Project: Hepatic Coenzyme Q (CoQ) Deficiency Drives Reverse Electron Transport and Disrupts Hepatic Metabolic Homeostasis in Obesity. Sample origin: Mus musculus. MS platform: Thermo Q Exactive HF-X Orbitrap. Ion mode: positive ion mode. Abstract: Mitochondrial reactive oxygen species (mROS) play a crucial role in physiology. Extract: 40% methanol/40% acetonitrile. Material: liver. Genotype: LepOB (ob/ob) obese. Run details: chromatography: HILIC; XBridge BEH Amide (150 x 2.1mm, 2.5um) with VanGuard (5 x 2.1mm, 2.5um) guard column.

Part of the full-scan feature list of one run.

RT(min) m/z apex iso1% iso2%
7.78 453.102 5.4e4 - -
7.78 281.049 5.2e4 - -
7.78 386.125 4.7e4 - -
7.78 314.032 4.1e4 - -
7.78 336.014 3.4e4 - -
7.78 431.120 3.2e4 - -
7.78 325.113 3.2e4 - -
7.78 254.020 2.9e4 - -
7.78 315.985 2.8e4 - -
7.78 476.053 2.7e4 - -
7.78 517.131 2.6e4 - -
7.78 276.002 2.5e4 - -
7.78 282.010 2.4e4 - -
7.78 365.992 2.2e4 - -
7.78 164.931 2.1e4 - -
7.78 274.024 2.0e4 - -
7.78 330.099 1.9e4 - -
7.78 283.084 1.9e4 - -
7.78 449.338 1.7e4 - -
7.78 446.136 1.7e4 - -
7.78 292.127 1.7e4 - -
7.78 204.124 1.6e4 - -
7.80 168.123 1.8e5 - -
7.80 172.061 9.6e4 - -
7.80 378.151 4.3e4 - -
7.80 250.942 3.1e4 - -
7.80 173.021 2.5e4 - -
7.80 304.939 2.3e4 - -
7.80 259.061 2.2e4 - -
7.80 334.138 1.9e4 - -
7.80 457.162 1.9e4 - -
7.80 501.200 1.8e4 - -
7.80 295.037 1.7e4 - -
7.80 263.038 1.7e4 - -
7.80 303.087 1.5e4 - -
7.82 239.014 1.9e5 - -
7.82 360.151 8.3e4 - -
7.82 381.080 6.3e4 - -
7.82 302.160 4.7e4 - -
7.82 293.085 3.4e4 - -
7.82 252.940 2.7e4 - -
7.82 321.017 2.6e4 - -
7.82 263.056 2.4e4 - -
7.82 256.017 2.2e4 - -
7.82 276.961 2.1e4 - -
7.82 314.147 2.0e4 - -
7.82 400.133 1.7e4 - -
7.82 252.123 1.6e4 - -
7.82 231.066 1.5e4 - -
7.85 234.035 3.4e4 - -
7.85 348.087 2.7e4 - -
7.85 315.000 2.4e4 - -
7.85 200.975 1.6e4 - -
7.87 229.034 2.2e4 - -
7.89 194.079 3.3e4 - -
7.89 162.998 2.1e4 - -
7.89 217.155 2.0e4 - -
7.91 184.980 5.5e4 - -
7.91 279.039 3.7e4 - -
7.91 334.187 2.6e4 - -
7.91 224.973 2.4e4 - -
7.91 290.944 2.4e4 - -
7.91 219.027 1.9e4 - -
7.91 316.189 1.8e4 - -
7.94 322.107 1.6e5 13 -
7.94 179.036 8.4e4 - -
7.94 259.011 3.9e4 - -
7.94 344.089 3.3e4 - -
7.94 301.021 2.7e4 - -
7.94 366.071 1.7e4 - -
7.94 257.073 1.5e4 - -
7.96 88.040 1.2e5 - -
7.96 214.007 5.6e4 - -
7.96 319.971 2.2e4 - -
7.98 192.025 5.1e4 - -
7.98 115.087 4.0e4 - -
7.98 164.007 3.9e4 - -
7.98 113.072 3.9e4 - -
7.98 226.988 1.9e4 - -
7.98 296.919 1.7e4 - -
8.00 133.061 1.3e5 - -
8.00 214.059 1.2e5 - -
8.00 332.171 8.7e4 - -
8.00 220.067 7.8e4 - -
8.00 155.043 5.9e4 - -
8.00 179.995 3.9e4 - -
8.00 87.056 2.5e4 - -
8.00 157.084 2.2e4 - -
8.00 242.049 2.2e4 - -
8.00 275.945 1.6e4 - -
8.00 199.007 1.5e4 - -
8.02 115.095 1.5e5 - -
8.02 177.025 3.2e4 - -
8.02 175.083 2.1e4 - -
8.02 141.066 1.6e4 - -
8.05 250.950 2.3e4 - -
8.07 202.922 1.4e5 - -
8.07 276.192 2.5e4 - -
8.07 574.096 1.8e4 - -
8.07 380.875 1.6e4 - -
8.07 320.171 1.5e4 - -
8.09 97.992 1.4e5 - -
8.09 369.214 1.7e4 - -
8.11 288.145 1.4e5 - -
8.11 168.946 1.1e5 - -
8.11 310.904 6.5e4 - -
8.11 440.830 2.4e4 - -
8.11 351.100 2.3e4 - -
8.11 137.984 2.2e4 - -
8.11 250.892 2.2e4 - -
8.11 402.883 2.0e4 - -
8.13 202.922 1.4e5 - -
8.13 274.911 8.3e4 - -
8.13 124.087 7.2e4 - -
8.13 134.082 6.7e4 - -
8.13 116.071 5.2e4 - -
8.13 808.148 4.5e4 - -
8.13 98.061 3.1e4 - -
8.13 340.883 2.7e4 - -
8.13 273.168 1.7e4 - -
8.13 206.067 1.6e4 - -
8.13 301.115 1.6e4 - -
8.15 115.095 1.5e5 - -
8.15 334.866 3.4e4 - -
8.15 318.901 3.1e4 - -
8.15 221.139 2.4e4 - -
8.15 348.091 2.3e4 - -
8.15 392.908 2.1e4 - -
8.15 178.961 2.0e4 - -
8.15 184.920 1.6e4 - -
8.15 207.150 1.5e4 - -
8.18 204.940 1.2e5 - -
8.18 244.933 1.0e5 - -
8.18 162.929 9.2e4 - -
8.18 268.894 8.2e4 - -
8.18 144.928 6.3e4 - -
8.18 326.109 5.1e4 - -
8.18 350.897 4.2e4 - -
8.18 326.936 3.7e4 - -
8.18 368.946 2.7e4 - -
8.18 374.858 2.7e4 - -
8.18 357.214 2.4e4 - -
8.18 293.103 2.3e4 - -
8.18 344.880 2.3e4 - -
8.18 308.098 1.9e4 - -
8.18 263.136 1.8e4 - -
8.18 251.056 1.6e4 - -
8.18 316.921 1.6e4 - -
8.18 362.930 1.5e4 - -
8.20 286.943 6.0e4 - -
8.20 308.886 2.7e4 - -
8.20 152.949 2.6e4 - -
8.20 278.908 2.4e4 - -
8.20 416.869 2.3e4 - -
8.20 344.985 2.1e4 - -
8.20 144.064 1.8e4 - -
8.22 309.130 7.2e4 - -
8.24 212.149 1.7e5 13 -
8.24 331.112 4.9e4 - -
8.24 300.126 3.5e4 - -
8.24 215.126 2.3e4 - -
8.24 195.173 2.0e4 - -
8.24 359.964 1.7e4 - -
8.24 243.134 1.6e4 - -
8.24 188.176 1.5e4 - -
8.26 441.156 1.5e5 - -
8.26 432.281 1.5e5 20 -
8.26 253.999 1.0e5 - -
8.26 247.982 9.7e4 - -
8.26 289.993 8.7e4 - -
8.26 405.024 6.5e4 - -
8.26 298.097 5.5e4 - -
8.26 319.971 4.8e4 - -
8.26 313.954 4.5e4 - -
8.26 476.307 4.5e4 - -
8.26 439.000 3.4e4 - -
8.26 245.107 3.3e4 - -
8.26 296.010 2.3e4 - -
8.26 165.103 1.9e4 - -
8.26 229.981 1.9e4 - -
8.26 95.061 1.6e4 - -
8.26 395.957 1.6e4 - -
8.28 383.042 1.7e5 - -
8.28 359.125 1.6e5 12 -
8.28 355.043 1.5e5 - -
8.28 333.061 1.2e5 - -
8.28 268.011 1.2e5 - -
8.28 339.078 1.2e5 - -
8.28 172.072 1.1e5 - -
8.28 377.025 1.0e5 - -
8.28 152.032 9.0e4 - -
8.28 249.016 9.0e4 - -
8.28 399.007 8.2e4 - -
8.28 246.029 6.8e4 - -
8.28 281.049 6.5e4 - -
8.28 258.111 6.4e4 - -
8.28 546.061 6.0e4 - -
8.28 568.042 5.4e4 - -
8.28 207.990 5.3e4 - -
8.28 524.079 5.2e4 - -
